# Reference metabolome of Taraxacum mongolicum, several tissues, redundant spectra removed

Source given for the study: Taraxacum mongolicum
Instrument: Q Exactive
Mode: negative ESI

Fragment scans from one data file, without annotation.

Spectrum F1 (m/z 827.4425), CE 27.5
m/z 59.0125 30 / 68.9968 2 / 71.0125 30 / 72.9917 3 / 73.0281 2 / 75.0074 18 / 83.0125 2 / 85.0281 20 / 87.0075 5 / 89.0232 14 / 95.0125 6 / 96.9588 6 / 99.0075 17 / 101.0232 13 / 113.0233 13 / 119.0338 3 / 285.0407 3 / 827.4427 100.

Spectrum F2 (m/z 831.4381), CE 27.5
m/z 59.0125 9 / 71.0125 7 / 96.9590 8 / 101.0231 4 / 149.0598 9 / 150.0677 71 / 163.0754 20 / 164.0836 11 / 178.0991 6 / 179.1068 19 / 327.2182 7 / 446.3033 15 / 461.3270 13 / 488.3124 4 / 506.3263 7 / 507.3319 32 / 508.3380 5 / 831.4380 100.

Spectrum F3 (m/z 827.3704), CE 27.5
m/z 59.0125 11 / 71.0125 7 / 89.0232 5 / 175.1125 4 / 191.1432 9 / 217.1224 8 / 235.1336 35 / 279.1235 100 / 280.1258 6 / 441.1763 71 / 442.1787 8.

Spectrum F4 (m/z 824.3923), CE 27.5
m/z 59.0125 9 / 61.9870 100.

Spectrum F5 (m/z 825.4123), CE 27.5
m/z 59.0125 100 / 71.0125 32 / 73.0282 8 / 83.0125 7 / 85.0282 19 / 89.0232 6 / 95.0125 5 / 101.0232 16 / 113.0232 22 / 125.0234 12 / 143.0340 6 / 473.3470 8 / 617.3903 31 / 635.4009 63 / 636.4035 9 / 653.4119 19 / 677.4117 14 / 695.4226 22.

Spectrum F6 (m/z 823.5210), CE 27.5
m/z 59.0125 7 / 71.0125 8 / 85.0282 11 / 89.0232 5 / 101.0232 6 / 171.1017 15 / 183.1382 8 / 211.1335 5 / 235.0819 16 / 253.0925 23 / 277.2170 100 / 278.2206 8 / 309.2069 10 / 327.2174 65 / 328.2209 5.

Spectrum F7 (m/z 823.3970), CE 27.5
m/z 59.0125 100 / 71.0125 49 / 73.0282 11 / 83.0126 8 / 85.0282 23 / 87.0076 6 / 89.0232 15 / 101.0232 26 / 113.0233 27 / 125.0236 12 / 143.0342 6 / 471.3324 10 / 615.3743 31 / 633.3858 63 / 634.3908 7 / 651.3960 22 / 675.3963 12 / 693.4073 25.

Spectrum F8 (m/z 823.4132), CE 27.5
m/z 59.0125 15 / 71.0126 16 / 75.0074 8 / 85.0282 11 / 99.0075 11 / 113.0233 10 / 117.0334 9 / 119.0492 100 / 120.0526 10 / 145.0286 57 / 146.0318 7 / 399.2034 8 / 545.2410 8 / 665.2984 13 / 785.3560 40 / 786.3581 12 / 787.3617 19 / 823.4161 49.

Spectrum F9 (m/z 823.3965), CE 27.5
m/z 59.0125 100 / 71.0125 47 / 73.0281 10 / 83.0126 8 / 85.0282 23 / 89.0231 9 / 99.0073 9 / 101.0233 25 / 113.0232 28 / 125.0231 11 / 161.0448 12 / 471.3307 16 / 615.3748 35 / 633.3850 74 / 634.3850 8 / 651.3976 22 / 675.3973 14 / 693.4074 24.

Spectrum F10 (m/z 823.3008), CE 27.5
m/z 59.0123 2 / 96.9588 2 / 97.0283 2 / 119.0490 7 / 119.0856 2 / 133.0647 3 / 145.0285 4 / 163.0755 7 / 171.1167 2 / 173.1326 7 / 217.1227 9 / 261.1125 4 / 271.0646 3 / 471.1846 2 / 517.1923 2 / 561.1840 2 / 779.3112 5 / 823.3007 100.

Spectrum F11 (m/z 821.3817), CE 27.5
m/z 59.0125 100 / 71.0125 47 / 73.0282 15 / 83.0127 8 / 85.0282 16 / 89.0231 21 / 95.0126 7 / 96.9589 10 / 101.0232 23 / 113.0233 38 / 119.0338 8 / 161.0449 10 / 469.3170 10 / 613.3597 11 / 631.3705 34 / 649.3801 14 / 673.3862 8 / 691.3910 14.

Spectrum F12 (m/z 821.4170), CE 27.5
m/z 59.0125 100 / 101.0596 23 / 197.1177 5 / 253.0925 5 / 277.2170 26 / 325.2018 14.
